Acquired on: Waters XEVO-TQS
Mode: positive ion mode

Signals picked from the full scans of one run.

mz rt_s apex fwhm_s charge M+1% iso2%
148.923 333 1.2e7 12 - - -
148.794 333 1.2e7 8 - - -
292.936 333 1.1e7 27 - - -
292.808 333 1.1e7 18 - - -
293.064 333 1.1e7 27 - - -
293.000 333 1.0e7 29 - - -
279.937 333 1.0e7 149 - - -
148.987 333 9.4e6 12 - - -
178.188 333 8.8e6 110 - - -
293.512 333 8.7e6 20 - - -
149.243 333 7.9e6 14 - - -
294.024 333 4.0e6 16 - - -
295.433 333 3.7e6 29 - - -
271.101 333 3.3e6 14 - - -
177.803 335 7.4e6 106 - - -
177.611 335 5.9e6 82 - - -
293.640 335 5.1e6 14 - - -
194.325 335 4.9e6 71 - - -
222.180 335 4.8e6 100 - - -
294.985 335 4.8e6 63 - - -
87.828 335 3.9e6 31 - - -
228.199 337 5.8e7 8 - - -
228.135 337 5.7e7 8 - - -
228.007 337 5.4e7 8 - - -
228.071 337 5.2e7 8 - - -
228.263 337 5.2e7 8 - - -
219.426 337 5.0e7 6 - - -
219.298 337 4.9e7 8 - - -
227.943 337 4.9e7 8 - - -
218.914 337 4.8e7 8 - - -
219.106 337 4.8e7 12 - - -
228.391 337 4.7e7 8 - - -
228.455 337 4.6e7 8 - - -
227.815 337 4.5e7 8 - - -
228.327 337 4.5e7 8 - - -
227.879 337 4.4e7 8 - - -
250.162 337 3.4e7 10 - - -
227.751 337 3.3e7 8 - - -
228.519 337 3.2e7 10 - - -
250.098 337 3.1e7 12 - - -
